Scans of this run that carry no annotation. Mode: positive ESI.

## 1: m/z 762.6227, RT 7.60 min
184.0744	3
463.3380	3
465.3582	29
491.3718	30
517.3906	4
547.4696	3
573.4844	23
577.5127	6
745.5903	7
762.6169	100

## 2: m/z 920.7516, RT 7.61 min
575.5034	5
589.4811	9
591.4960	11
605.4776	6
629.4752	13
647.4769	4
867.7014	14
885.7108	37
903.7134	9
920.7455	100

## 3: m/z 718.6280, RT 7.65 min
100.1137	33
184.0739	8
319.1983	15
320.2004	16
327.2920	13
392.2873	9
577.5195	9
603.5356	85
658.4782	30
718.6268	100

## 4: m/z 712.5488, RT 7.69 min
313.2735	14
337.2737	12
439.3407	53
467.3747	33
489.3939	40
521.4558	100
523.4717	35
577.5289	11
677.5646	18
695.5605	29

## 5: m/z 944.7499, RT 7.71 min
601.5172	5
615.5005	7
617.5124	13
627.4602	6
631.4890	14
645.4720	19
893.7216	5
909.7149	24
927.7224	13
944.7466	100

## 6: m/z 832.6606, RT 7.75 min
223.1309	3
533.3801	16
535.3952	13
559.4037	12
561.4143	12
575.5017	19
647.5926	3
797.6230	8
815.6313	6
832.6579	100

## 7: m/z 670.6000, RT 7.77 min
88.1148	7
239.2375	6
313.2710	11
361.2800	4
386.2785	8
387.2785	3
397.2941	46
467.4074	11
551.5032	100
653.5476	6

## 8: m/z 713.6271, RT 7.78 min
155.1060	3
439.3413	61
440.3443	100
467.3724	40
468.3762	85
522.4631	4
523.4713	24
524.4749	78
538.4982	4
631.4883	18

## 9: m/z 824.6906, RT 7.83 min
495.4392	58
533.4205	68
549.4857	57
561.4518	38
577.5206	21
589.4808	44
603.5356	31
665.5298	43
765.5962	40
789.6497	100

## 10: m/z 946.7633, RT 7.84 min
615.4960	8
617.5125	9
629.4757	13
631.4919	5
647.4820	6
893.7209	7
895.7360	6
911.7291	30
929.7286	7
946.7599	100

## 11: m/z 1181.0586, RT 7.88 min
309.2807	7
313.2719	27
339.2880	19
551.5030	70
569.5080	5
577.5172	68
586.5411	22
595.5264	14
612.5531	100
1181.0596	26

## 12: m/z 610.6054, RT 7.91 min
263.2285	2
311.2558	10
313.2736	27
337.2738	32
339.2904	9
575.5018	100
577.5157	4
593.5074	5
593.5376	4
595.5275	2

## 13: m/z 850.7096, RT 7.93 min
521.4562	27
533.4183	8
559.4367	15
561.4471	8
575.5032	17
587.4708	10
615.4953	12
691.5504	16
815.6730	35
850.7063	100

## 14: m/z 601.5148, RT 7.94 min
299.2597	2
313.2754	21
314.2772	25
327.2892	23
328.2924	22
361.2742	4
565.5154	4
566.5206	80
584.5263	4
601.5209	100

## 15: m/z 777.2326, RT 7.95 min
309.2791	37
477.3538	71
478.3562	28
479.3745	100
503.3713	69
504.3723	30
601.5195	62
602.5218	34
760.6140	28
777.2267	44

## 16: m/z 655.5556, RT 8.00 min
356.2873	12
357.2917	13
358.2908	6
408.3246	7
409.3222	10
410.3279	10
549.4715	8
550.4806	19
578.5188	7
655.5625	100

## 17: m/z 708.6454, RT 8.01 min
88.0811	6
88.1146	100
451.3074	8
593.5582	8
603.5710	5
626.5112	11
663.4586	10
691.5645	9
691.5829	7
708.6501	83

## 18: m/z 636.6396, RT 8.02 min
59.0634	7
337.2741	36
339.2889	58
341.3032	3
548.5425	4
601.5159	100
618.5811	4
618.6146	5
619.5290	25
636.6361	55

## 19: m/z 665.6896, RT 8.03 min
337.2739	15
338.2780	17
339.2889	15
340.2931	18
365.3051	14
366.3089	18
367.3209	15
368.3238	20
630.5515	100
648.5616	28

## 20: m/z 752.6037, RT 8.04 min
453.3207	26
453.3521	60
479.3325	46
479.3680	67
493.3917	20
507.4015	12
549.4854	28
563.4979	28
577.5161	100
735.6116	19

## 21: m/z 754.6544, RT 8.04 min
313.2717	10
339.2902	8
455.3701	22
481.3867	49
549.4848	4
577.5173	34
579.5212	4
719.6147	56
737.6224	26
754.6445	100

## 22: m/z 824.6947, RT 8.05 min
465.3525	13
467.3713	40
491.3720	78
493.3891	14
495.4387	9
551.4224	8
575.5040	40
789.6492	42
807.6411	11
824.6856	100

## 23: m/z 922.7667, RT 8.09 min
467.3752	5
575.5008	5
577.5182	16
591.4954	17
605.4748	7
615.4968	7
631.4922	16
869.7190	13
887.7289	20
922.7623	100

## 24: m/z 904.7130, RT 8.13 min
573.4845	23
575.4973	18
589.4794	29
591.4929	73
613.4802	31
615.4954	24
631.4867	42
851.7049	21
869.7153	97
887.7196	100

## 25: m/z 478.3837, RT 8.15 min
88.1148	100
223.0694	6
327.2327	5
461.2862	3
478.3842	61

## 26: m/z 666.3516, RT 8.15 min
369.0851	18
369.2996	59
381.3009	20
395.3138	22
407.3150	75
561.4855	100
630.5496	13
631.5590	32
649.3246	15
649.5522	10

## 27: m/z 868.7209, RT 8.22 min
509.3822	17
523.4691	19
535.3971	23
561.4488	14
577.5167	20
589.4788	9
693.5674	13
817.6921	7
833.6850	5
868.7202	100

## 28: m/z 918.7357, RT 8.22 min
573.4838	4
575.5022	12
577.5153	12
601.4465	5
619.4539	5
627.4609	7
645.4711	10
883.7004	18
901.7087	23
918.7344	100

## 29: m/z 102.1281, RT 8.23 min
57.0724	1
58.0692	12
60.0483	59
60.0853	15
61.0680	1
72.0833	3
74.0989	7
84.0827	1
102.1303	100

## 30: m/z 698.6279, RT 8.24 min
88.1138	41
309.2774	2
310.2802	3
425.3227	3
467.4091	3
495.4387	6
523.4734	2
551.5017	4
579.5307	5
698.6238	100

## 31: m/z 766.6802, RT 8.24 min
313.2743	14
337.2752	11
467.3727	63
493.3887	78
549.4846	3
575.5032	100
577.5187	53
593.5150	3
731.6154	4
749.6291	6

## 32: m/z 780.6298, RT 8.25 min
479.3717	31
480.3757	76
481.3770	100
506.3931	25
507.3813	69
563.4661	26
575.4994	89
577.5162	27
605.5431	36
763.6333	35

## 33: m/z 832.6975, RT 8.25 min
519.4405	15
533.3840	10
535.4144	15
561.4507	6
597.4845	6
601.5164	7
615.4963	9
797.6635	71
815.6622	12
832.6934	100

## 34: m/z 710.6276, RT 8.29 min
74.0994	29
100.1158	2
283.2641	2
427.2787	2
437.3179	1
521.4563	2
535.5151	1
600.5056	1
693.5718	3
710.6249	100

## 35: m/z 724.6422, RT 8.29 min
88.1144	57
423.3116	2
425.3255	3
451.3421	5
493.4279	6
521.4547	16
549.4865	2
577.5175	17
605.5518	7
724.6389	100

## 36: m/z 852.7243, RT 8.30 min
493.3883	4
523.4713	34
535.4238	6
561.4490	35
577.5159	11
589.4823	23
693.5672	13
799.6740	5
817.6841	36
852.7217	100

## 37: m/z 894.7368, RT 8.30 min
535.3984	8
549.4861	28
561.4504	6
587.4659	13
589.4794	7
615.4967	6
719.5791	9
843.7025	11
859.6987	6
894.7353	100

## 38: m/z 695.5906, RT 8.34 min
59.0644	15
407.2510	1
409.3126	1
438.3394	1
579.5341	1
580.5352	64
590.5013	1
635.4971	1
678.4965	1
695.5861	100

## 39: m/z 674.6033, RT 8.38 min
264.2629	9
361.2781	11
388.2902	27
389.2988	36
391.3177	11
415.3217	15
639.5654	38
657.5471	12
657.5781	78
674.5970	100

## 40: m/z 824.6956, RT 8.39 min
277.2179	6
495.4387	36
533.4200	15
549.4861	6
561.4488	15
577.5170	16
589.4791	14
773.6644	14
789.6555	12
824.6893	100

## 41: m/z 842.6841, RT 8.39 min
525.3955	8
543.4022	29
545.4186	19
569.4183	7
575.5013	8
601.5162	17
603.5333	16
807.6411	10
825.6587	44
842.6878	100

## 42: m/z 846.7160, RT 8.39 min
521.4597	21
547.3900	22
547.4682	19
549.4824	21
573.4182	14
573.4834	26
575.4993	41
661.6130	24
811.6728	100
829.6489	68

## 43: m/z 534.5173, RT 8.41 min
252.2662	6
264.2690	35
282.2817	6
294.2842	6
439.1197	3
504.5127	3
516.5095	29
517.4034	2
517.4213	2
534.5226	100

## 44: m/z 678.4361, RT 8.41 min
381.3208	22
383.3216	28
405.3090	23
407.3247	17
495.4225	13
495.4365	25
573.4919	13
580.5268	48
643.5524	100
661.6022	22

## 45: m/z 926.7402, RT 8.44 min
599.5013	15
611.4655	10
627.4601	10
629.4757	14
873.6951	6
875.7088	13
891.7025	16
908.7288	5
909.7111	7
926.7344	100

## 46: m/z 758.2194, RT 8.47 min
221.0840	4
281.0511	18
326.9620	2
341.0157	7
355.0703	6
415.0375	5
429.0885	8
503.1043	12
739.6501	6
758.2164	100

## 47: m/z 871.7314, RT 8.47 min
510.3810	3
538.4141	3
575.5035	12
577.5152	6
589.4847	8
591.5055	2
615.4983	16
617.5059	3
854.7250	3
871.7282	100

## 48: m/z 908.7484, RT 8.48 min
563.4998	6
575.4996	8
577.5159	32
591.4941	16
593.5067	4
617.5098	47
855.7345	12
873.7419	30
891.7271	6
908.7602	100

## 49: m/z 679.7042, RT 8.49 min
74.1008	17
383.3149	11
407.3203	14
574.4825	7
588.6108	12
606.6172	50
634.6519	12
644.5585	8
661.6025	9
679.7006	100

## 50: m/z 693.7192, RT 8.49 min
88.1140	36
337.2757	13
338.2784	13
395.3503	20
396.3558	25
606.6182	12
630.6209	13
658.5835	100
676.5959	28
693.7229	67

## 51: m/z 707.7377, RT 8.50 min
263.2388	6
264.2422	4
407.3159	56
408.3199	68
409.3321	52
410.3353	65
574.4913	6
601.5188	20
602.5208	100
690.5738	23

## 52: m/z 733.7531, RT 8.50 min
435.3466	63
436.3506	100
438.3679	14
489.3957	15
490.3944	36
518.4283	15
544.4459	14
546.4594	34
600.5061	70
716.5885	49

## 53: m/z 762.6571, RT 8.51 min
74.0993	15
100.1162	1
184.0751	3
505.3751	1
575.5037	2
577.5202	7
621.6176	3
745.6102	1
760.2261	2
762.6515	100

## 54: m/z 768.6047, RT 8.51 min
313.2733	12
339.2909	12
467.3688	5
471.3458	11
495.4017	9
525.3965	10
545.4561	36
577.5183	100
579.5259	4
595.5278	5

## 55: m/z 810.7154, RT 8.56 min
493.4217	36
495.4388	39
519.4365	27
521.4543	100
547.4692	43
549.4835	16
575.4982	37
775.6748	34
793.6851	26
810.7073	90

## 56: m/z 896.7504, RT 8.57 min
467.3730	3
505.3871	4
535.3950	2
551.5013	22
589.4800	29
605.4729	5
721.5940	14
845.7180	10
861.7157	3
896.7482	100

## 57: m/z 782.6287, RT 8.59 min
313.2747	7
467.4082	10
491.4079	9
495.4397	12
509.4187	17
537.4534	21
549.4884	7
565.4831	21
577.5173	100
765.6545	14

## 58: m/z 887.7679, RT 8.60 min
571.4716	5
572.4742	8
573.4861	4
574.4913	7
597.4880	5
598.4874	11
631.4890	5
852.7126	100
869.7180	5
870.7221	5

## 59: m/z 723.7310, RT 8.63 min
59.0654	23
88.1144	41
425.3538	7
618.6168	22
636.6208	15
688.5955	11
691.5988	9
705.6199	8
706.5029	64
723.7343	100

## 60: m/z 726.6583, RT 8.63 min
88.0789	1
88.1143	30
453.3552	3
467.4047	6
495.4403	19
523.4720	19
549.4932	1
579.5395	2
709.5953	2
726.6500	100

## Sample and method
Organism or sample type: Homo sapiens
Sample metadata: material: white adipose tissue; dose: 1 uM; method: positive ion mode; time: 7 days
Data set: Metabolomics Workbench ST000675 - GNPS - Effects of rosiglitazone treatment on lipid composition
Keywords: Metabolomics Workbench, ST000675, MS analysis
